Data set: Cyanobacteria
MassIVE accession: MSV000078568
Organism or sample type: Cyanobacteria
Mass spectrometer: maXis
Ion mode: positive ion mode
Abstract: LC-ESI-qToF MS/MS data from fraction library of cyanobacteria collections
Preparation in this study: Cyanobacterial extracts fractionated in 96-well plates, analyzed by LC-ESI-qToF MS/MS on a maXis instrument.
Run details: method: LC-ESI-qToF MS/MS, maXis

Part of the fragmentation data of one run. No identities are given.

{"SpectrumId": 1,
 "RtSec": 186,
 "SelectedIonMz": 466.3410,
 "mz": [109.0291, 109.0582, 136.1203, 140.0660, 149.8416, 152.0792, 161.1308, 180.0286, 195.0974, 209.1309, 212.0091, 213.1234, 220.0772, 227.1383, 229.0731, 229.1268, 252.1058, 268.2035, 281.0831, 281.1966, 284.0608, 319.2358, 327.2195, 337.2532, 389.0667, 389.1791, 396.6767, 412.2838, 413.2861, 414.2902, 428.2199, 430.2950, 431.2989, 448.3008, 449.3086, 463.1131],
 "intensity": [7, 7, 7, 6, 7, 8, 8, 9, 9, 8, 9, 7, 8, 11, 7, 7, 8, 8, 7, 8, 7, 12, 7, 44, 7, 8, 7, 100, 52, 14, 8, 81, 30, 23, 9, 7]}

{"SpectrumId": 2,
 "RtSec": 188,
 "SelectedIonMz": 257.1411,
 "mz": [95.0868, 97.0277, 116.0532, 135.9602, 138.0663, 149.1335, 160.1022, 172.1193, 174.1122, 179.9646, 181.1173, 182.0668, 188.1104, 189.0315, 189.1635, 197.0761, 203.0779, 209.1164, 212.0614, 212.1222, 213.9350, 214.1139, 227.0810, 228.0848, 229.0967, 229.1294, 230.0860, 230.1268, 231.9374, 237.1098, 237.1466, 241.1005, 247.0820, 255.0822, 255.1207, 255.1567],
 "intensity": [43, 41, 37, 37, 39, 42, 39, 37, 46, 68, 43, 40, 43, 38, 40, 83, 37, 41, 37, 37, 39, 40, 77, 61, 46, 61, 41, 61, 39, 37, 37, 54, 53, 37, 100, 46]}

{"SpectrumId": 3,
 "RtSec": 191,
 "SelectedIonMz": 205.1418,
 "mz": [115.9671, 119.0403, 121.0679, 124.9370, 124.9637, 129.0708, 131.8900, 133.0652, 139.1087, 143.9818, 144.0845, 145.0921, 149.0600, 153.0352, 157.0699, 161.0687, 162.0199, 162.9459, 162.9708, 163.1111, 164.9720, 165.0538, 166.0911, 166.1270, 166.9463, 173.0497, 177.1305, 178.1186, 179.1230, 184.9607, 186.1225, 188.0826, 189.0885, 190.0147, 196.1264, 198.9939],
 "intensity": [7, 8, 8, 7, 6, 7, 7, 8, 10, 9, 7, 6, 8, 7, 7, 7, 7, 8, 16, 7, 7, 6, 6, 7, 7, 8, 8, 100, 13, 6, 6, 6, 8, 9, 9, 7]}

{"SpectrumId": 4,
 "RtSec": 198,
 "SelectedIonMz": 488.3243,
 "mz": [82.0255, 111.0457, 125.0594, 134.1165, 135.0864, 156.0961, 192.9893, 221.1292, 223.1286, 235.0420, 303.1182, 331.1551, 336.1321, 344.1010, 354.8650, 386.9842, 395.1275, 408.1827, 413.2653, 414.2713, 418.6804, 423.2008, 427.1243, 439.2825, 449.1108, 459.4531, 469.1756, 470.2872, 471.0745, 471.2910, 475.0268, 476.7853, 485.2282, 485.2976, 485.7894, 486.2159],
 "intensity": [37, 44, 47, 36, 43, 42, 44, 40, 37, 51, 38, 45, 42, 46, 37, 43, 37, 43, 100, 61, 46, 37, 47, 41, 51, 46, 39, 66, 37, 66, 42, 44, 40, 48, 41, 60]}

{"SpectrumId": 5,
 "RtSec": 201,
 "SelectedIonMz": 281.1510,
 "mz": [55.9686, 60.0505, 109.0956, 131.0936, 135.1143, 151.0451, 151.0731, 152.9517, 153.0699, 157.1250, 165.0515, 165.1641, 173.0814, 173.0997, 184.1691, 185.0896, 185.1194, 193.0797, 194.0917, 195.0690, 197.1343, 205.1285, 207.0565, 223.0929, 226.0670, 229.9439, 235.0942, 237.2261, 248.0957, 261.0759, 261.1484, 263.0296, 263.0834, 265.1870, 279.1572, 279.1909],
 "intensity": [44, 45, 40, 37, 43, 40, 37, 41, 35, 38, 38, 39, 36, 80, 34, 37, 35, 35, 41, 36, 40, 40, 40, 34, 53, 40, 35, 40, 39, 38, 45, 34, 34, 34, 93, 100]}

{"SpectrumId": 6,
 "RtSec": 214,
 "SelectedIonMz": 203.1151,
 "mz": [105.0775, 106.0386, 112.9312, 113.9658, 115.9804, 124.0381, 126.0277, 136.0903, 137.0347, 139.1099, 140.1086, 146.0435, 154.0691, 154.9449, 155.9425, 156.9707, 157.0954, 159.1212, 159.9679, 162.9726, 163.9414, 164.0663, 165.0723, 169.1012, 173.1498, 174.0675, 178.9809, 181.0184, 183.0216, 184.1245, 184.9790, 185.0775, 187.0311, 198.0691, 200.0798, 200.9733],
 "intensity": [48, 43, 31, 29, 28, 33, 29, 29, 36, 100, 36, 33, 29, 30, 39, 28, 28, 45, 33, 61, 38, 32, 39, 28, 37, 33, 35, 30, 30, 34, 30, 37, 30, 36, 38, 28]}

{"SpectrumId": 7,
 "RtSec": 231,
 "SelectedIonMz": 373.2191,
 "mz": [95.0809, 145.1067, 178.0764, 181.1064, 190.0945, 191.0679, 192.0694, 193.0817, 196.0961, 209.0777, 217.1168, 229.1154, 231.0981, 232.1060, 233.1105, 236.0106, 245.1190, 246.1203, 247.1398, 257.1085, 268.1451, 269.1569, 275.1174, 283.1289, 286.1560, 287.1216, 295.1770, 327.1567, 328.1586, 336.2421, 355.1858, 356.1905, 357.2000, 370.1951, 371.1855, 371.2454],
 "intensity": [10, 13, 10, 10, 12, 20, 14, 9, 10, 10, 10, 32, 36, 17, 13, 11, 12, 17, 9, 14, 9, 14, 10, 10, 32, 16, 10, 100, 24, 12, 44, 14, 10, 16, 33, 10]}

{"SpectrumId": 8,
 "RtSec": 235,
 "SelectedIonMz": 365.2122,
 "mz": [95.0497, 121.0260, 160.0835, 165.0511, 187.0703, 195.0956, 205.0826, 206.1251, 207.0988, 208.0993, 219.0978, 220.1045, 221.0751, 221.1085, 223.0900, 233.1121, 235.1270, 237.0750, 247.1291, 261.1476, 262.1101, 273.1455, 277.1053, 278.1034, 279.1180, 289.1898, 301.1354, 317.1308, 319.1486, 320.1516, 321.1611, 329.1703, 331.1869, 332.1880, 333.1949, 347.1754],
 "intensity": [9, 9, 9, 33, 10, 20, 54, 47, 100, 22, 39, 8, 8, 8, 10, 9, 12, 9, 30, 20, 9, 14, 11, 10, 22, 10, 28, 14, 78, 15, 12, 12, 57, 16, 13, 15]}

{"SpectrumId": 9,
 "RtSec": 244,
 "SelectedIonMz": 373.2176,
 "mz": [99.0458, 119.0441, 119.0897, 123.1198, 133.0633, 140.1071, 149.0567, 152.0484, 164.0101, 188.0812, 190.0952, 191.0679, 192.0728, 193.0851, 194.1090, 217.0848, 231.0956, 232.1012, 234.1224, 246.1210, 247.0889, 255.1090, 269.1519, 287.1258, 288.1258, 288.1743, 289.1350, 323.1498, 324.9233, 325.1411, 327.1600, 329.1675, 339.1888, 355.1820, 357.2032, 371.1864],
 "intensity": [27, 25, 26, 28, 30, 25, 24, 30, 25, 25, 80, 42, 35, 74, 24, 26, 26, 40, 34, 31, 37, 26, 35, 100, 36, 46, 38, 24, 25, 28, 27, 59, 36, 72, 37, 35]}

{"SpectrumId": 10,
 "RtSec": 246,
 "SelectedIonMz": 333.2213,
 "mz": [107.0834, 117.0690, 121.0971, 129.0643, 131.0871, 133.0670, 145.1019, 151.1076, 159.1201, 163.1088, 165.0907, 169.1025, 171.1128, 181.1309, 191.1035, 197.0927, 201.1250, 202.1242, 203.1059, 205.1184, 213.1247, 214.9261, 219.1013, 241.1250, 252.1220, 253.1977, 259.1368, 285.1934, 295.1676, 296.1785, 297.1828, 313.1773, 314.1950, 315.1970, 316.1974, 331.1902],
 "intensity": [35, 39, 41, 41, 49, 35, 73, 35, 43, 46, 43, 66, 47, 40, 72, 65, 89, 49, 35, 53, 37, 36, 46, 58, 47, 36, 41, 43, 39, 68, 73, 45, 40, 100, 46, 98]}

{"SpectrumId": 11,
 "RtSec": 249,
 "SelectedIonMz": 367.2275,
 "mz": [135.0756, 137.0576, 149.0564, 159.0819, 165.0512, 177.0857, 182.1147, 191.1009, 195.0905, 203.0661, 205.0830, 205.1329, 206.1323, 207.0984, 208.1065, 219.0966, 221.1113, 229.1144, 233.1165, 246.1160, 247.1307, 259.0940, 261.1530, 265.1057, 267.1246, 277.1043, 279.1195, 287.1219, 315.1888, 319.1535, 325.1437, 331.1862, 332.1896, 333.2013, 347.1826, 365.1907],
 "intensity": [12, 14, 10, 10, 13, 10, 10, 14, 13, 11, 41, 9, 13, 100, 15, 11, 41, 12, 12, 15, 24, 12, 12, 12, 10, 39, 17, 9, 12, 22, 18, 44, 11, 49, 15, 33]}

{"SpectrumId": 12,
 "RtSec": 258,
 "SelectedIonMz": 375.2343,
 "mz": [131.0859, 136.0904, 139.0340, 151.0370, 152.0426, 153.0554, 175.0775, 179.0746, 180.0743, 187.1115, 191.0675, 192.0743, 193.0825, 205.0845, 209.0798, 216.1066, 219.1455, 228.1091, 229.8659, 230.1630, 231.0977, 232.1256, 246.1219, 247.1261, 259.1035, 262.1528, 263.1278, 287.1248, 288.1236, 288.1678, 298.9786, 301.1426, 313.1954, 357.2030, 358.2412, 373.2006],
 "intensity": [8, 5, 5, 20, 8, 5, 5, 5, 5, 7, 100, 15, 7, 7, 5, 6, 6, 8, 5, 8, 6, 5, 50, 5, 5, 6, 9, 22, 6, 5, 5, 7, 6, 23, 6, 13]}

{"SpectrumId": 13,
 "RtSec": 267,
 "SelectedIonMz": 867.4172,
 "mz": [185.1282, 279.1187, 297.1407, 331.3198, 337.0504, 355.2006, 395.1809, 419.0328, 441.2057, 450.2020, 450.7114, 453.1664, 453.2715, 454.1697, 455.1678, 477.1484, 497.2108, 551.5063, 567.1242, 591.8699, 660.7573, 682.0354, 784.9795],
 "intensity": [5, 5, 6, 6, 5, 6, 5, 5, 4, 6, 4, 100, 3, 28, 10, 4, 5, 4, 6, 5, 4, 5, 5]}

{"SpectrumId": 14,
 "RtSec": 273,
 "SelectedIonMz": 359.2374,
 "mz": [100.0746, 127.0734, 130.0750, 135.8699, 145.0974, 149.1386, 155.0020, 161.0592, 165.0894, 165.1235, 167.1090, 169.1090, 181.0532, 181.1005, 194.0949, 211.0947, 213.1441, 217.0703, 223.1086, 228.1190, 231.0988, 233.1096, 238.1288, 247.0471, 261.1581, 274.1527, 277.1566, 277.1797, 279.1961, 281.1737, 284.9174, 285.1896, 299.2001, 337.2253, 357.1383, 357.2028],
 "intensity": [10, 14, 12, 14, 11, 12, 13, 15, 12, 11, 10, 12, 13, 11, 10, 11, 10, 10, 12, 13, 11, 10, 10, 12, 12, 10, 11, 17, 18, 10, 10, 10, 22, 10, 12, 100]}

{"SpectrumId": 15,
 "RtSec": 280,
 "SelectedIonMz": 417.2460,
 "mz": [109.8436, 119.0847, 123.0383, 131.0873, 155.0889, 167.0758, 178.0946, 188.0454, 219.0975, 229.0311, 234.1219, 235.0981, 239.0637, 242.0148, 243.1369, 244.1415, 245.1150, 245.1501, 247.2101, 257.1100, 257.1533, 259.1216, 262.1210, 269.1016, 270.1257, 273.0502, 282.1462, 285.1435, 331.1812, 363.1672, 371.1812, 372.1841, 383.1157, 399.2173, 400.2245, 414.2632],
 "intensity": [24, 43, 25, 23, 24, 31, 27, 24, 53, 27, 37, 23, 29, 27, 37, 54, 48, 63, 24, 24, 25, 39, 25, 32, 27, 23, 24, 67, 38, 31, 100, 38, 26, 52, 51, 24]}

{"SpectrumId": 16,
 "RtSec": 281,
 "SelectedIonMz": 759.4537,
 "mz": [121.0966, 135.0793, 136.0465, 151.0375, 161.0039, 175.0709, 181.0856, 186.0175, 189.1250, 191.0685, 192.0763, 193.0887, 201.0322, 212.0416, 216.0513, 245.1106, 247.0895, 247.1286, 251.0522, 285.1146, 303.1166, 304.1200, 309.0813, 321.1357, 327.1306, 335.1056, 347.2259, 357.1982, 358.2093, 369.2193, 391.2101, 392.2142, 393.2137, 394.2175, 434.5129, 606.2273],
 "intensity": [3, 7, 4, 14, 4, 4, 6, 3, 6, 26, 4, 4, 3, 4, 3, 4, 4, 5, 3, 4, 9, 5, 4, 4, 3, 4, 4, 15, 4, 4, 100, 34, 9, 4, 4, 4]}

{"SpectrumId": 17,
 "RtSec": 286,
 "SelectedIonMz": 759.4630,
 "mz": [131.0871, 135.0776, 136.9742, 151.0406, 178.0609, 191.0645, 193.0880, 199.0087, 199.0677, 227.1041, 231.0996, 233.1123, 239.1003, 241.0833, 245.1154, 246.1626, 247.1311, 252.1348, 267.0904, 287.1602, 301.2372, 303.1198, 304.1275, 305.1255, 333.1769, 363.1971, 379.1867, 389.8727, 391.2095, 392.2086, 393.2212, 394.2301, 395.1867, 395.2336, 409.0614, 409.1942],
 "intensity": [7, 6, 7, 6, 11, 6, 6, 7, 6, 8, 8, 6, 8, 6, 11, 6, 6, 6, 8, 18, 7, 19, 9, 6, 6, 6, 7, 6, 100, 21, 19, 9, 11, 6, 6, 6]}

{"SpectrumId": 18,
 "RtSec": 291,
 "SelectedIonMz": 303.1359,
 "mz": [93.0657, 107.0845, 113.0583, 129.0646, 145.0986, 149.1306, 151.0650, 157.0830, 157.1015, 159.1184, 162.9695, 165.0517, 165.0907, 169.1168, 171.0845, 173.1342, 177.0266, 181.0185, 183.1200, 194.1588, 195.1131, 199.0719, 203.0555, 204.0869, 217.1194, 239.0573, 241.1924, 245.1551, 246.1502, 265.1919, 277.1799, 283.2080, 285.1124, 286.3000, 301.0453, 301.2142],
 "intensity": [8, 7, 7, 7, 14, 7, 10, 10, 13, 14, 8, 26, 7, 8, 8, 8, 8, 8, 9, 8, 8, 22, 8, 8, 12, 13, 11, 16, 7, 12, 8, 20, 10, 8, 8, 100]}

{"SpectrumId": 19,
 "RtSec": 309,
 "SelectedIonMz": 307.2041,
 "mz": [47.9654, 95.0849, 121.0263, 127.1115, 131.0862, 135.0787, 137.0556, 138.9307, 149.1000, 156.0444, 164.0840, 167.0009, 178.0962, 195.0969, 199.0002, 205.1168, 206.1299, 207.0979, 207.1829, 208.1044, 220.1484, 220.9317, 229.0747, 233.1184, 242.0267, 247.1289, 249.1835, 287.1962, 289.1726, 290.1907, 292.1555, 292.1862, 305.0975, 305.1680, 305.2018, 305.2480],
 "intensity": [4, 5, 4, 4, 5, 5, 4, 5, 4, 5, 5, 4, 15, 7, 5, 4, 9, 100, 4, 21, 4, 4, 7, 7, 5, 25, 6, 4, 7, 7, 4, 4, 4, 17, 6, 7]}

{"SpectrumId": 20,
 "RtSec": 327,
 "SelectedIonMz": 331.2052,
 "mz": [77.0962, 107.0823, 108.0960, 117.0697, 121.0240, 134.0587, 151.0685, 161.1298, 164.0797, 165.0523, 173.0919, 173.1314, 177.0864, 177.1483, 181.0809, 193.0843, 204.1052, 205.0837, 206.0862, 207.0866, 213.1241, 214.1248, 244.1405, 245.1134, 246.1203, 263.7535, 269.0944, 285.1423, 286.1504, 290.2141, 307.3195, 313.1762, 315.1896, 329.1443, 329.1706, 329.2375],
 "intensity": [4, 3, 3, 5, 5, 4, 5, 4, 10, 17, 20, 3, 4, 3, 4, 5, 8, 100, 10, 5, 7, 5, 4, 28, 9, 4, 4, 8, 4, 6, 4, 7, 5, 5, 4, 5]}

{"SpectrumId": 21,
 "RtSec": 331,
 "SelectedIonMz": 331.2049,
 "mz": [69.9973, 113.0939, 117.0716, 125.0996, 131.0872, 135.1143, 137.1369, 149.1328, 151.1097, 153.0554, 153.0920, 154.0582, 155.0313, 159.1134, 165.0513, 166.0505, 169.0920, 173.0961, 185.0489, 187.1147, 193.0855, 204.1126, 205.0814, 213.1224, 216.1052, 230.1382, 244.1429, 245.1131, 245.2291, 249.1846, 267.2036, 271.1711, 285.1479, 313.1754, 314.1815, 329.1437],
 "intensity": [8, 8, 7, 7, 16, 8, 8, 12, 8, 19, 8, 7, 7, 7, 100, 22, 8, 13, 7, 12, 8, 21, 68, 34, 9, 9, 16, 38, 9, 7, 9, 11, 15, 20, 8, 23]}

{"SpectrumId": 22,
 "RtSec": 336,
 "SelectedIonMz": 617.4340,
 "mz": [98.9723, 107.9630, 122.0639, 127.0573, 141.0049, 154.0613, 159.0393, 165.0514, 166.0501, 194.1276, 205.0858, 233.1176, 235.1306, 239.0903, 245.1139, 257.1115, 264.1377, 284.0941, 292.1004, 309.2006, 310.1960, 310.9022, 313.1727, 314.1745, 315.1172, 325.1724, 327.1796, 329.1659, 331.1851, 332.1891, 363.2832, 393.1678, 489.1333, 569.2852, 575.2797, 615.3527],
 "intensity": [7, 8, 8, 9, 7, 7, 7, 17, 6, 7, 10, 7, 13, 7, 8, 18, 7, 7, 10, 47, 7, 8, 22, 7, 7, 9, 7, 8, 100, 24, 9, 7, 8, 7, 7, 7]}

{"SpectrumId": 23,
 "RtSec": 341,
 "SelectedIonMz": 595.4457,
 "mz": [149.0921, 165.0882, 183.1350, 195.0931, 207.0967, 221.1176, 235.1292, 236.1322, 237.1419, 291.1930, 304.6903, 307.1530, 307.1875, 309.2026, 310.2054, 311.2088, 343.1765, 344.1812],
 "intensity": [3, 1, 3, 1, 1, 1, 37, 5, 1, 3, 1, 2, 1, 100, 27, 5, 1, 1]}

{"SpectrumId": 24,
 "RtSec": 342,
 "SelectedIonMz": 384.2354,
 "mz": [111.1173, 133.9947, 149.0909, 153.0700, 162.0507, 167.1007, 183.1507, 199.0730, 205.1207, 207.1028, 214.0630, 228.9703, 234.1274, 234.1461, 235.1306, 246.1154, 248.1554, 251.2029, 264.1576, 271.1551, 276.1522, 283.0919, 286.0515, 287.1585, 288.1511, 291.1927, 305.1853, 309.2039, 310.2068, 317.1643, 323.1210, 337.9709, 344.2051, 347.2950, 382.2028, 382.2632],
 "intensity": [2, 2, 16, 2, 3, 3, 3, 2, 4, 2, 3, 2, 2, 4, 9, 2, 2, 4, 2, 2, 3, 5, 3, 3, 3, 6, 2, 100, 5, 3, 4, 3, 2, 3, 3, 3]}

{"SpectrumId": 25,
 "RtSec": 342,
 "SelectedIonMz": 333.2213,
 "mz": [121.1094, 133.0609, 149.1141, 153.0528, 165.1335, 165.1616, 169.0905, 173.0920, 181.0503, 183.1318, 188.0715, 188.0913, 194.1362, 195.0997, 205.0810, 205.1162, 205.9841, 206.0821, 207.1020, 207.1311, 213.1758, 217.0811, 245.1111, 246.1575, 247.1281, 247.1633, 257.1080, 263.1502, 278.1442, 287.1617, 288.1663, 291.2850, 297.1708, 301.2160, 313.1761, 315.1863],
 "intensity": [11, 8, 9, 9, 9, 8, 8, 13, 9, 7, 8, 10, 7, 9, 8, 14, 10, 10, 25, 8, 9, 12, 17, 100, 8, 31, 10, 14, 22, 32, 25, 8, 9, 9, 24, 14]}

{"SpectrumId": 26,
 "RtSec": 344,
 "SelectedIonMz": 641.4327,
 "mz": [121.0884, 133.0885, 145.0626, 153.1118, 159.0740, 179.9783, 192.0305, 193.1272, 195.1379, 197.1228, 200.1217, 205.1398, 206.1789, 216.1109, 227.1533, 229.1273, 246.2111, 253.1751, 267.1906, 268.1974, 269.2047, 287.2225, 325.2617, 331.2580, 333.2779, 334.2831, 337.2457, 343.2085, 355.2641, 355.3506, 356.2671, 357.2693, 358.2221, 375.2349, 378.2408, 639.5172],
 "intensity": [9, 16, 9, 8, 8, 9, 10, 8, 9, 11, 10, 8, 19, 8, 21, 13, 21, 10, 16, 18, 15, 13, 9, 53, 56, 29, 28, 9, 100, 8, 30, 9, 10, 13, 10, 18]}

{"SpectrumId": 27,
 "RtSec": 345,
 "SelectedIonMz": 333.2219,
 "mz": [104.0054, 131.0346, 133.0916, 137.0860, 145.0544, 165.0882, 165.1275, 166.1319, 173.1308, 188.1228, 195.1457, 205.1284, 205.1645, 206.1739, 207.1450, 207.1758, 208.1517, 209.1599, 217.1259, 221.1626, 229.1338, 245.2040, 246.2142, 247.2179, 257.2095, 262.2274, 263.2195, 275.2218, 278.2092, 279.2170, 287.2234, 288.2297, 313.2462, 315.2647, 316.2659, 331.2589],
 "intensity": [2, 3, 6, 2, 2, 3, 2, 2, 5, 2, 2, 2, 9, 7, 29, 2, 3, 3, 4, 1, 4, 4, 100, 16, 2, 2, 4, 2, 3, 2, 15, 5, 3, 7, 3, 5]}

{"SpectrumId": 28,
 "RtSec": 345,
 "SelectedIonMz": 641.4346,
 "mz": [131.0388, 134.0132, 136.0046, 146.0641, 165.0324, 173.0948, 180.1519, 183.2375, 207.1451, 217.1215, 227.1514, 229.1377, 229.1602, 234.1379, 240.1674, 240.8033, 243.1815, 246.1656, 246.2117, 257.1755, 260.2391, 263.2221, 268.2007, 278.2500, 287.2245, 331.2616, 333.2763, 334.2835, 335.2867, 337.2517, 339.2284, 355.2629, 359.3072, 532.4521, 546.4606, 639.4585],
 "intensity": [12, 6, 7, 6, 6, 7, 7, 6, 17, 7, 12, 12, 7, 7, 8, 7, 7, 6, 13, 11, 7, 7, 13, 6, 6, 30, 100, 15, 8, 13, 8, 45, 9, 7, 7, 9]}

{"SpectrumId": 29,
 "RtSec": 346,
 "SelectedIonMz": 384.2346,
 "mz": [126.9290, 136.1115, 149.1251, 167.0434, 171.0418, 175.1877, 183.1325, 195.1407, 204.1488, 207.1461, 208.0696, 208.1788, 227.2267, 235.1939, 239.1136, 247.0990, 247.1366, 251.2656, 255.1166, 264.2646, 265.2014, 267.1824, 275.1772, 291.2571, 309.2709, 314.2349, 316.1078, 337.2165, 341.1390, 364.3373, 366.2738],
 "intensity": [7, 8, 4, 8, 7, 9, 7, 6, 6, 25, 7, 9, 7, 11, 6, 7, 7, 7, 6, 7, 7, 6, 6, 11, 100, 6, 9, 6, 7, 6, 6]}

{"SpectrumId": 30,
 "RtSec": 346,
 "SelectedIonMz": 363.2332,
 "mz": [105.0947, 113.1214, 128.1360, 130.0221, 131.1155, 133.0883, 135.0381, 139.0578, 139.1447, 140.1727, 143.0603, 145.0984, 185.0579, 190.2359, 195.1421, 198.1775, 205.1652, 217.2123, 229.1278, 236.1980, 251.2426, 255.2238, 257.1218, 275.2545, 287.2364, 294.1428, 297.8860, 318.3100, 322.1275, 329.3594, 333.2815, 341.2214, 343.2208, 344.2930, 347.2059, 355.2413],
 "intensity": [40, 29, 36, 28, 32, 28, 32, 30, 34, 29, 34, 28, 40, 36, 77, 29, 38, 32, 100, 33, 29, 32, 40, 35, 37, 40, 34, 42, 35, 29, 31, 36, 41, 34, 29, 32]}

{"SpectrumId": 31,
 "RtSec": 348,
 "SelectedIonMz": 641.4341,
 "mz": [160.0336, 173.1694, 187.1554, 190.1824, 195.0117, 206.2204, 207.1912, 208.1905, 219.1931, 229.1834, 235.2229, 238.2164, 247.2391, 249.2491, 282.3417, 287.2516, 287.2896, 288.2940, 309.2800, 311.3120, 313.3124, 315.3339, 316.3383, 331.3321, 332.3381, 333.3529, 334.3566, 335.3593, 337.3259, 338.3316, 355.3408, 355.3861, 356.3517, 359.3463, 359.3728, 531.5742],
 "intensity": [3, 6, 3, 3, 3, 5, 16, 5, 3, 15, 3, 4, 12, 3, 4, 3, 23, 4, 4, 3, 4, 21, 9, 18, 4, 100, 28, 4, 9, 3, 15, 4, 4, 4, 5, 4]}

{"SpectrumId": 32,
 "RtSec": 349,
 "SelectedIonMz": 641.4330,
 "mz": [115.0883, 133.0905, 182.1263, 187.1354, 193.1658, 194.1282, 206.1751, 207.1460, 215.1608, 217.1294, 229.1297, 247.1842, 248.1820, 257.1463, 275.2253, 283.1992, 287.2272, 311.2296, 313.2429, 315.2620, 316.2689, 331.2594, 332.2610, 333.2769, 333.3528, 334.2835, 337.2483, 338.2460, 355.2639, 355.3504, 356.2662, 357.2829, 357.3232, 366.1442, 367.2572, 451.3793],
 "intensity": [4, 4, 3, 3, 3, 3, 17, 13, 3, 3, 12, 13, 3, 3, 3, 3, 12, 4, 5, 12, 3, 17, 3, 100, 3, 20, 5, 4, 20, 4, 4, 7, 3, 3, 4, 3]}

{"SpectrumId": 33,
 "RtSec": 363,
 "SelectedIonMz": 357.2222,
 "mz": [133.0623, 134.0637, 140.1507, 150.0672, 161.0967, 189.0903, 190.0917, 206.0896, 227.0694, 228.1083, 229.1183, 230.1268, 231.1023, 231.1289, 242.1563, 243.0801, 253.9641, 259.1275, 265.2259, 269.1092, 269.1559, 270.1614, 271.1297, 272.1353, 288.1375, 309.1536, 311.1602, 313.1745, 319.1118, 323.2208, 328.1669, 336.8737, 337.1725, 339.1919, 355.1871, 355.2350],
 "intensity": [13, 15, 7, 8, 8, 9, 23, 8, 11, 15, 15, 98, 14, 20, 8, 11, 8, 20, 7, 11, 8, 9, 100, 13, 8, 8, 10, 9, 7, 9, 8, 7, 14, 24, 22, 11]}

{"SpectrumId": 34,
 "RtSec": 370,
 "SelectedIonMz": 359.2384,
 "mz": [121.0278, 150.0629, 167.0858, 171.1172, 179.0655, 190.0949, 190.1251, 191.0669, 191.0979, 192.0747, 199.1125, 201.1279, 213.1259, 214.1274, 219.0970, 220.9324, 230.0885, 230.1288, 231.0996, 232.1041, 244.2115, 253.1964, 269.1153, 270.1678, 271.1342, 277.1697, 311.1651, 315.8887, 323.1931, 339.1904, 343.2363, 344.0689, 357.1417, 357.2035, 357.2799, 357.3151],
 "intensity": [9, 7, 5, 10, 14, 11, 6, 100, 5, 10, 7, 5, 40, 17, 7, 9, 8, 8, 75, 24, 5, 5, 8, 9, 11, 9, 7, 6, 5, 15, 10, 5, 10, 52, 7, 6]}

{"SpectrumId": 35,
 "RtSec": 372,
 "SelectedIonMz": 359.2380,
 "mz": [97.0436, 121.0262, 131.0895, 139.1069, 145.0639, 145.0855, 147.1184, 149.0755, 150.0683, 154.9451, 167.0654, 182.0832, 191.0681, 192.0687, 193.0762, 206.0416, 213.1245, 214.1275, 229.1485, 230.1303, 230.1770, 231.0997, 239.1774, 262.0821, 271.1267, 280.2968, 281.9053, 296.1018, 313.1463, 316.2282, 321.1854, 329.2361, 332.6686, 338.2058, 339.1956, 357.2041],
 "intensity": [4, 4, 5, 4, 6, 6, 4, 5, 4, 4, 5, 4, 100, 12, 4, 4, 15, 4, 4, 8, 5, 22, 8, 5, 7, 5, 4, 5, 4, 6, 5, 4, 5, 4, 8, 42]}

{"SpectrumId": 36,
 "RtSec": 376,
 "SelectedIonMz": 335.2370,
 "mz": [111.0796, 121.0591, 121.0963, 135.0769, 137.0975, 145.1021, 153.0898, 163.0760, 165.0530, 166.0915, 166.1608, 175.1040, 189.1219, 193.1337, 206.1277, 207.0997, 207.1303, 208.8104, 215.1390, 221.1009, 223.1252, 231.1107, 235.1433, 236.1577, 238.1147, 239.1124, 247.1282, 249.1630, 251.0895, 275.2015, 290.1483, 292.2261, 299.0920, 301.2230, 317.2076, 333.2018],
 "intensity": [13, 5, 8, 25, 5, 9, 6, 6, 18, 7, 5, 6, 7, 6, 100, 11, 16, 6, 6, 7, 12, 8, 6, 6, 12, 6, 10, 6, 6, 10, 10, 7, 6, 6, 6, 18]}

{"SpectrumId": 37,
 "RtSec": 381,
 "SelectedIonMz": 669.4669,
 "mz": [87.9162, 151.0360, 188.0969, 203.1518, 206.1257, 207.1334, 213.0845, 228.1109, 229.0398, 245.1142, 247.1314, 254.3137, 257.1120, 264.1384, 269.1179, 285.1324, 312.1888, 313.1859, 317.2064, 335.2213, 336.2209, 337.2243, 339.1935, 340.1972, 341.2032, 351.1808, 354.9299, 357.2021, 358.2084, 359.2171, 360.2251, 371.1516, 396.1581, 434.7155, 621.3063, 667.3806],
 "intensity": [3, 7, 3, 3, 6, 4, 4, 8, 3, 4, 4, 3, 5, 3, 5, 3, 3, 3, 5, 43, 14, 4, 18, 4, 3, 3, 3, 100, 31, 26, 7, 3, 3, 3, 3, 8]}

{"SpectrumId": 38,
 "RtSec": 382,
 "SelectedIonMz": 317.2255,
 "mz": [109.0624, 125.0953, 127.0800, 127.1114, 129.0644, 137.1371, 145.0996, 147.1133, 149.1384, 150.1025, 151.0721, 161.1322, 162.1381, 173.1317, 187.1455, 189.1269, 201.1615, 203.0353, 203.1502, 205.1585, 207.1419, 219.1324, 225.1464, 245.1577, 247.1719, 253.1626, 265.1914, 271.2048, 273.1790, 276.1531, 299.1990, 300.2013, 301.2152, 310.8325, 315.1862, 315.2318],
 "intensity": [18, 36, 18, 19, 18, 20, 20, 28, 21, 19, 18, 21, 18, 29, 25, 19, 42, 19, 28, 22, 37, 27, 20, 30, 26, 23, 36, 20, 24, 19, 44, 28, 100, 20, 36, 22]}

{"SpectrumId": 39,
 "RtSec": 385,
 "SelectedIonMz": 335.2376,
 "mz": [135.0770, 175.1078, 192.1124, 195.0989, 206.0897, 206.1282, 207.0996, 208.1022, 209.1043, 219.1380, 247.1301, 248.1334, 276.2283, 277.2154, 294.2410, 317.2080, 318.2159],
 "intensity": [2, 9, 2, 7, 1, 6, 100, 11, 1, 1, 18, 2, 1, 4, 3, 6, 3]}

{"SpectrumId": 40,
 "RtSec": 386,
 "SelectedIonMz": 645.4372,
 "mz": [124.1311, 164.1197, 167.0111, 173.1340, 175.1085, 195.0990, 196.0991, 206.0896, 206.1244, 207.0983, 208.1037, 211.0621, 213.0829, 235.1331, 247.1307, 248.1389, 261.1739, 264.1475, 265.1290, 317.2063, 318.2112, 331.1841, 333.1693, 335.2194, 336.2218, 337.2226, 347.1806, 349.2010, 351.1472, 351.1821, 354.1352, 371.1860, 375.2125, 399.9940, 627.3934, 628.3827],
 "intensity": [1, 2, 1, 2, 3, 3, 1, 1, 1, 42, 8, 2, 2, 1, 7, 2, 2, 2, 1, 16, 3, 2, 5, 100, 17, 3, 1, 1, 1, 2, 2, 1, 2, 1, 1, 2]}
